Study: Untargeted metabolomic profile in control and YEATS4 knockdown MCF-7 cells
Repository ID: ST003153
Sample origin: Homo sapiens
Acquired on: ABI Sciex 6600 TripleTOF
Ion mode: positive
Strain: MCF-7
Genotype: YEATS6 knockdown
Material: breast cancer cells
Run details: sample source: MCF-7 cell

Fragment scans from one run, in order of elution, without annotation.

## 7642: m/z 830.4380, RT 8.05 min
mz,rel. int.
830.438,70
484.293,999
351.251,56
187.078,42
133.069,56

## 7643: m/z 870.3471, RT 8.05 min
mz,rel. int.
870.352,301
852.320,301
830.685,226
830.458,151
830.195,226
827.229,151
826.950,151
826.841,226
803.836,151
708.277,301
690.279,226
613.186,75
577.288,75
575.722,75
546.213,226
537.345,75
528.211,377
515.766,75
491.479,75
463.654,75
436.402,75
424.876,75
420.006,75
384.167,377
366.159,377
325.122,151
279.875,75
267.940,75
226.160,75
222.101,999
204.097,377
190.135,75
186.085,151
184.032,75
177.175,75
163.069,151

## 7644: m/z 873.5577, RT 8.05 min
mz,rel. int.
873.552,999
870.468,88
812.061,88
775.947,88
680.386,44
677.837,44
674.665,44
674.311,44
666.114,44
665.352,44
654.072,44
637.721,44
631.646,44
627.781,44
622.065,44
611.931,44
607.278,44
603.253,44
599.662,44
592.805,44
591.643,44
567.309,44
558.025,44
556.314,44
550.314,44
546.236,44
523.875,44
325.127,88
261.126,44
259.822,44
257.906,44
257.322,44
245.075,44
242.280,88
86.096,88
70.067,88

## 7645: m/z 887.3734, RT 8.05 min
mz,rel. int.
874.138,68
873.801,68
873.552,102
870.332,460
852.328,408
810.460,68
711.115,68
708.289,552
690.265,240
546.213,201
528.220,170
487.174,68
384.167,301
366.153,102
325.122,136
222.101,999
204.093,340
126.055,68

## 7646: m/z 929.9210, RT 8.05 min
mz,rel. int.
929.931,999
921.401,68
889.453,68
887.497,68
887.242,68
870.344,68
864.743,68
814.089,68
722.395,68
690.944,34
690.287,34
687.133,34
679.056,34
678.880,34
678.514,34
675.896,34
671.132,34
669.106,34
655.334,34
642.400,34
640.557,34
636.345,34
626.447,34
626.292,34
625.304,34
613.193,34
608.230,34
607.603,34
428.057,68
337.211,34
328.211,34
322.270,34
305.077,34
297.139,34
184.078,68
142.113,68

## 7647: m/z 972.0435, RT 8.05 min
mz,rel. int.
941.517,399
930.004,399
929.884,599
898.471,399
893.465,399
875.476,399
852.480,399
828.810,399
804.788,399
785.757,999
785.422,999
756.416,399
756.087,799
755.759,599
755.380,399
738.419,399
738.076,399
732.421,399
732.074,399
709.725,599
709.396,399
709.082,399
676.396,399
676.064,399
675.698,399
652.696,399
652.355,399
652.040,399
559.105,399
428.051,399
401.204,399
344.990,399
184.084,599
130.100,399
72.080,399
48.948,399

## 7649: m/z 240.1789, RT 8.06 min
mz,rel. int.
226.739,500
222.875,428
220.930,428
219.995,428
218.813,428
209.053,428
207.846,428
206.019,428
194.036,428
187.153,428
186.824,428
182.833,428
181.986,428
179.127,428
178.070,428
176.976,428
173.214,428
172.872,428
171.946,428
170.917,428
168.094,428
167.192,428
167.025,428
166.174,428
163.904,428
163.121,428
162.954,500
162.099,428
161.974,428
160.208,428
158.911,428
154.965,428
120.941,500
98.979,999
73.034,500
58.070,500

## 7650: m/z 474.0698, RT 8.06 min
mz,rel. int.
463.663,135
417.031,135
396.343,135
394.103,948
389.033,135
376.078,999
375.239,135
360.050,115
359.062,115
350.664,115
334.268,115
332.992,115
330.087,115
329.830,115
320.388,115
320.142,115
317.206,115
314.133,115
311.927,115
309.064,269
304.047,115
302.092,115
300.309,115
298.248,115
298.143,115
279.166,135
278.103,135
254.138,135
233.055,135
224.095,135
216.106,135
187.076,135
182.085,967
167.063,135
97.054,403
86.034,135

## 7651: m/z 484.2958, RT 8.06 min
mz,rel. int.
484.296,999
369.266,11
351.254,44
84.083,22

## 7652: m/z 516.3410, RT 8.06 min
mz,rel. int.
484.296,999
351.259,55

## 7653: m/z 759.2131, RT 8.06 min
mz,rel. int.
742.217,666
523.287,333
516.337,666
504.132,333
486.244,333
461.234,333
430.098,333
429.105,333
426.419,333
426.245,333
388.169,333
387.172,333
356.191,333
355.420,333
355.070,333
316.116,999
302.168,333
301.155,666
299.061,333
298.117,333
288.139,333
282.059,666
268.999,333
266.167,333
245.064,333
244.110,333
199.076,333
187.072,333
184.076,333
176.939,333
167.958,333
166.196,333
163.029,333
133.066,666
120.086,666
103.920,333

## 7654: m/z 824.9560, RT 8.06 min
mz,rel. int.
758.907,407
738.412,272
726.966,136
724.391,136
710.419,136
706.394,136
706.263,136
703.401,136
696.119,136
678.013,136
603.336,136
583.783,136
485.225,136
469.736,136
458.247,136
411.182,136
388.202,136
387.189,136
353.951,136
349.696,136
329.189,136
321.740,136
317.166,272
316.156,999
298.143,136
271.209,136
222.036,136
212.946,136
204.095,136
177.163,136
170.068,136
169.096,136
159.095,136
155.074,272
86.099,272
70.068,272

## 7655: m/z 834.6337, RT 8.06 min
mz,rel. int.
825.448,400
825.113,999
824.794,599
824.427,400
783.919,400
741.210,200
738.912,400
733.094,200
710.812,200
687.635,200
682.654,200
667.395,200
661.086,200
614.318,200
584.316,200
545.764,200
542.306,200
531.281,200
522.551,200
516.424,200
503.390,200
486.225,200
480.719,200
421.194,200
411.194,200
387.170,400
357.203,200
344.098,200
323.171,200
316.133,200
298.109,200
226.122,200
204.093,200
184.066,200
98.982,200
59.961,200

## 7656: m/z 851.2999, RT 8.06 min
mz,rel. int.
835.045,400
834.834,599
834.623,999
834.432,799
829.422,200
828.742,200
826.377,200
825.501,200
818.273,200
784.753,200
784.159,200
777.416,200
766.915,200
756.497,200
750.414,200
748.748,200
741.134,200
736.969,200
686.463,200
679.126,400
630.118,200
548.190,200
527.533,200
489.239,200
435.771,200
308.092,200
258.117,200
257.214,200
243.048,200
228.225,200
187.059,200
186.943,200
184.078,400
127.972,200
107.047,200
82.977,200

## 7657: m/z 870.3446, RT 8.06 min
mz,rel. int.
852.337,298
851.324,198
835.037,198
834.842,198
748.163,99
709.411,99
708.285,397
696.675,99
695.459,99
690.291,397
684.245,99
633.300,99
546.220,496
529.966,99
528.214,298
516.781,99
516.270,99
487.165,99
485.126,99
461.185,99
384.164,496
366.153,198
365.054,99
341.124,99
325.122,198
270.107,99
256.138,99
231.769,99
226.174,99
222.103,999
204.091,496
178.922,99
175.121,99
163.063,198
86.100,198
70.066,198

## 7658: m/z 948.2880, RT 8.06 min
mz,rel. int.
945.848,400
945.571,400
945.320,400
945.013,400
944.495,400
944.011,400
915.485,400
870.614,400
870.378,400
870.216,400
838.053,400
486.238,400
387.153,999
316.126,599
302.144,999
301.170,999
240.134,400
204.099,400
133.064,400

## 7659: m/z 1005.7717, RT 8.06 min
mz,rel. int.
1005.783,43
1002.367,43
949.005,43
948.741,525
948.495,967
948.252,999
948.014,65
947.473,43
945.580,43

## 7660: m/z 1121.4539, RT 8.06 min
mz,rel. int.
1121.443,999
1006.541,336
1006.367,336
1006.242,336
1006.024,336
1005.779,336
1002.563,336
997.333,168
980.261,168
966.031,168
964.188,168
948.984,168
948.516,336
928.154,168
927.135,168
925.587,168
914.287,168
912.966,168
907.983,168
768.379,168
764.776,168
747.910,168
732.425,168
695.522,168
657.459,168
637.945,168
636.512,168
607.531,168
582.283,168
540.899,168
535.292,168
365.280,168
363.858,168
288.117,168
241.242,168
218.950,168

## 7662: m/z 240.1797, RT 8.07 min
mz,rel. int.
227.883,666
214.181,333
204.079,333
202.260,333
195.930,333
195.115,666
193.205,333
186.041,333
185.815,333
182.129,333
181.888,333
180.985,333
166.051,333
162.954,333
150.981,333
150.126,333
140.054,333
138.940,333
136.956,333
135.014,333
133.064,333
128.112,333
124.041,333
103.986,333
103.114,333
98.972,333
97.099,333
89.063,333
84.082,666
82.070,333
73.035,666
59.929,666
58.067,999
56.050,333
55.019,333
42.982,333

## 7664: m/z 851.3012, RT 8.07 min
mz,rel. int.
851.303,999
846.709,29
846.447,44
846.316,29
846.124,44
799.646,29
743.182,29
690.117,29
676.788,29
657.773,29
626.623,15
604.072,15
603.595,15
480.146,15
479.225,15
473.101,15
472.572,15
467.089,15
464.766,15
462.164,15
325.120,44
276.980,15
275.748,15
270.319,15
270.155,15
256.102,15
252.021,15
251.742,15
247.866,15
244.971,15
244.743,15
196.856,29
175.994,29
138.060,29
86.099,44
72.082,29

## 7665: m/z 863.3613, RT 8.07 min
mz,rel. int.
863.356,971
851.295,433
756.080,155
755.767,155
748.290,155
738.061,155
732.071,155
731.307,155
709.063,155
708.723,233
676.064,233
632.841,155
589.037,155
546.204,233
539.227,155
528.221,999
485.308,155
466.540,155
407.177,155
384.172,155
366.156,311
358.173,155
336.146,311
314.207,155
300.127,311
275.144,155
257.142,155
230.123,155
211.076,155
204.097,311
184.066,155
168.071,155
159.127,155
96.083,155
86.100,155
72.081,155

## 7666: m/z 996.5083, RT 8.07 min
mz,rel. int.
996.507,999
994.392,126
951.210,126
914.525,126
902.668,126
900.511,126
863.703,126
863.377,63
840.908,63
837.276,63
837.097,63
832.773,63
832.322,63
831.394,63
748.978,126
747.994,126
478.125,126
412.991,63
403.784,63
401.305,63
388.662,126
372.253,63
369.169,63
366.083,63
362.061,63
360.821,63
359.701,63
356.812,63
349.032,63
348.893,63
347.854,63
344.335,63
343.056,63
341.033,63
204.101,126
184.080,189

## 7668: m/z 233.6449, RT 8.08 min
mz,rel. int.
173.085,97
155.077,97
123.060,999
111.047,146
106.037,48
84.045,97
83.052,48
80.049,48
70.069,73
56.057,48
55.056,48

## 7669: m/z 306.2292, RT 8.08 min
mz,rel. int.
249.175,250
243.059,250
239.196,250
229.814,250
220.197,214
219.085,214
218.243,214
217.982,214
217.828,214
197.051,250
195.140,250
193.074,500
186.030,749
185.080,500
184.085,999
177.031,500
160.016,250
148.990,250
146.964,250
144.996,250
144.100,250
143.060,250
131.039,250
130.055,500
127.053,250
123.053,500
118.144,250
112.025,250
86.102,500
85.071,250
84.046,500
83.034,250
76.040,250
74.010,250
58.069,250
43.070,250

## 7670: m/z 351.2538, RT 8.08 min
mz,rel. int.
351.254,999
345.350,120
333.191,120
315.167,120
306.200,120
305.836,120
288.098,120
279.932,120
277.003,120
270.742,120
262.832,102
261.914,102
250.099,120
248.085,120
247.291,120
240.180,359
236.165,120
216.908,120
210.866,120
186.026,120
184.064,120
173.124,120
147.082,120
134.881,120
129.073,120
128.112,120
123.058,239
117.850,120
109.941,120
103.054,120
86.095,120
84.046,120
61.965,120
60.046,120
56.044,120
46.021,120

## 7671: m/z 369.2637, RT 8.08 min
mz,rel. int.
369.263,999
352.247,155
351.246,311
324.167,155
309.274,155
296.200,155
292.264,155
282.187,133
278.987,133
267.165,133
263.153,133
262.294,133
258.805,133
258.186,133
257.237,133
255.097,133
254.169,133
252.963,133
249.106,155
246.984,133
245.940,133
244.252,133
241.954,133
241.165,311
237.838,133
227.928,155
205.992,155
186.079,466
185.080,466
184.083,621
150.078,155
136.934,155
112.089,155
84.082,311
70.068,155
58.067,155

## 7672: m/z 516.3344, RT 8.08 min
mz,rel. int.
462.855,500
419.059,500
411.333,500
404.433,500
404.252,500
401.235,500
389.038,428
388.780,428
387.930,428
381.066,428
378.149,428
377.958,428
374.254,428
373.453,428
372.343,428
369.268,999
343.375,500
334.702,500
332.046,500
320.016,500
314.848,500
291.850,500
280.162,500
275.109,500
269.024,500
246.288,500
234.111,500
226.162,999
206.065,999
201.980,500
184.070,999
161.120,500
126.092,999
118.013,500
91.081,500
84.083,999

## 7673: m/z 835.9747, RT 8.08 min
mz,rel. int.
826.421,999
766.782,500
736.930,500
719.399,500
716.191,999
708.891,999
688.375,500
662.716,500
618.351,500
614.325,500
612.723,500
600.305,500
598.200,500
573.751,500
546.775,999
540.644,500
538.342,500
490.480,500
463.121,500
443.154,500
441.206,500
416.884,500
410.211,500
389.179,500
382.947,500
348.147,500
346.136,500
327.190,500
300.136,500
290.165,500
245.083,500
231.235,500
200.001,500
87.077,500
86.092,500
73.919,500

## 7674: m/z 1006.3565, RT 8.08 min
mz,rel. int.
1006.353,999
1002.941,399
1002.758,399
994.870,399
985.874,399
954.624,399
954.281,399
917.565,399
917.216,399
912.447,399
911.950,399
900.941,399
836.609,600
836.446,399
835.768,399
770.495,399
733.356,200
732.321,200
716.714,399
688.674,200
688.419,200
688.025,200
673.844,200
667.961,200
545.767,600
427.098,399
364.429,399
341.165,200
330.095,399
292.768,200
292.107,200
289.115,200
286.110,200
281.995,200
270.809,200
184.082,600

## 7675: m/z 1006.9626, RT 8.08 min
mz,rel. int.
1006.959,999
1003.350,110
1003.145,73
1000.263,73
988.585,73
980.489,73
970.460,73
969.952,73
954.589,73
914.422,37
912.935,110
912.460,37
912.018,37
911.870,37
908.304,37
907.436,37
906.441,37
901.915,37
901.460,73
857.522,73
730.360,37
545.750,73
537.394,37
536.479,37
327.173,37
310.999,37
309.269,37
295.204,37
282.196,73
272.212,73
247.989,37
238.729,37
234.157,37
233.111,37
184.083,73
70.067,73

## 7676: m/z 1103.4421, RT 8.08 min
mz,rel. int.
1007.160,999
1006.990,749
1006.772,749
1005.778,250
1005.528,250
1003.368,500
996.466,250
992.925,250
992.739,250
991.318,250
988.868,250
985.724,250
980.590,250
969.453,500
774.749,250
765.417,250
753.863,250
745.029,250
654.769,500
588.348,250
585.696,250
580.707,250
580.107,250
573.512,250
558.271,250
551.250,250
534.476,250
529.898,250
484.138,500
266.843,250
263.963,250
226.836,250
223.996,250
208.249,250
184.076,500
180.090,749

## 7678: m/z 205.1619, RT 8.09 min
mz,rel. int.
191.202,200
160.137,200
146.064,200
143.159,799
142.123,200
139.110,171
137.100,171
136.873,171
134.102,171
133.071,171
132.081,171
130.976,171
130.127,799
128.077,599
126.005,171
125.016,171
123.915,200
123.077,171
121.888,171
119.066,400
118.077,400
110.064,599
103.004,400
100.080,999
84.086,799
83.053,799
82.068,400
72.031,200
71.884,200
71.055,599
70.068,200
60.083,599
59.060,200
56.051,599
55.057,400
44.052,400

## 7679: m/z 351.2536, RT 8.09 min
mz,rel. int.
351.251,999
333.176,258
306.141,129
285.734,129
274.224,129
263.723,129
250.096,129
240.184,129
237.922,111
237.238,111
229.062,129
228.187,111
227.264,111
226.138,111
225.188,111
225.081,111
178.077,129
171.081,129
160.929,129
136.064,258
130.057,129
128.077,129
123.056,258
112.004,129
110.075,129
100.078,129
86.095,129
85.038,129
84.083,258
83.055,129
70.067,129
60.081,258
58.071,129
57.897,129
56.051,129
47.029,129

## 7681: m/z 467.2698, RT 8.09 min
mz,rel. int.
463.817,200
446.346,200
433.670,200
428.851,200
428.435,200
426.088,200
411.441,200
410.493,200
390.034,200
384.445,200
383.965,200
356.403,200
355.777,171
355.083,171
354.297,171
353.951,200
349.042,200
330.943,200
297.961,200
296.800,200
284.834,200
282.928,200
270.079,200
267.914,200
240.149,200
211.021,200
206.065,200
184.076,999
164.077,200
130.048,200
126.128,200
105.107,200
86.098,200
70.067,171
61.968,200
40.976,200

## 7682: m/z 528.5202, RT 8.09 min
mz,rel. int.
490.336,333
484.302,333
453.252,333
407.985,333
407.018,333
389.981,333
370.915,333
368.202,333
353.816,285
352.757,285
352.118,285
349.029,285
348.197,285
342.228,333
305.148,666
301.023,333
297.205,333
289.753,333
258.121,333
243.155,333
226.056,333
222.921,333
217.092,333
199.078,333
197.177,333
184.083,333
183.158,333
174.111,333
129.106,999
123.056,333
106.049,999
102.058,999
101.068,333
86.099,333
84.046,999
60.049,333

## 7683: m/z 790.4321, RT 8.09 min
mz,rel. int.
731.017,500
725.019,500
719.041,500
717.244,500
705.728,500
693.121,500
689.589,500
680.353,500
677.727,500
671.001,500
619.792,500
618.666,500
576.771,500
574.310,500
550.294,500
532.492,500
505.612,500
484.243,500
479.763,999
459.852,500
428.057,500
412.174,500
387.678,500
375.149,500
357.287,500
288.119,500
260.137,500
226.128,999
211.188,500
204.100,500
191.969,500
148.072,500
86.102,500
70.068,999
45.920,500
44.051,500

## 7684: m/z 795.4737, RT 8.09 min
mz,rel. int.
795.466,999
790.669,224
790.436,149
720.817,75
709.399,75
702.011,75
698.092,75
697.888,75
697.097,75
693.862,75
627.270,75
610.780,75
601.373,398
576.444,75
531.857,75
489.811,75
484.228,75
462.012,75
422.380,149
418.786,75
407.245,224
398.475,75
340.172,75
325.150,75
310.177,75
300.141,75
282.151,75
273.173,75
226.136,75
225.140,75
220.049,75
204.090,75
200.111,75
184.080,299
180.080,75
70.068,149

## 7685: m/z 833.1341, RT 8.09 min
mz,rel. int.
833.129,993
811.140,399
795.478,599
792.448,399
738.912,200
738.350,200
736.423,200
735.055,200
734.830,200
731.827,200
622.741,399
621.343,399
599.307,200
595.923,200
565.951,399
504.128,399
401.229,399
356.077,200
320.026,200
301.133,200
300.139,399
276.119,200
270.076,200
258.137,200
249.135,200
240.143,200
235.112,200
222.088,200
215.146,200
214.191,200
207.117,200
187.078,200
120.084,399
86.096,599
84.045,599
70.066,999

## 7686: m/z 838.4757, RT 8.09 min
mz,rel. int.
833.469,666
833.117,999
832.999,666
821.390,666
815.605,666
769.228,666
765.394,333
762.368,333
755.863,333
741.695,666
741.454,999
740.146,333
716.198,666
704.974,333
630.897,666
623.481,333
622.117,333
619.876,333
577.470,666
483.227,333
462.311,333
458.888,333
455.324,333
401.206,333
387.338,333
299.180,333
279.720,333
252.849,333
248.085,333
246.169,333
215.103,333
198.250,333
108.096,666
86.098,666
70.064,999
51.898,666

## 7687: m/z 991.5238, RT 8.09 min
mz,rel. int.
991.522,999
967.861,400
938.582,200
938.010,400
937.179,200
935.429,200
930.351,200
926.009,200
925.778,200
925.556,200
921.149,200
916.833,200
915.263,200
911.819,200
890.505,400
838.447,400
838.280,400
812.321,400
787.988,200
770.745,200
768.983,200
768.425,200
733.371,200
732.348,200
595.295,200
591.666,200
587.217,200
585.267,200
563.316,200
514.250,400
300.127,200
284.979,200
259.099,200
204.098,200
195.847,200
195.189,200
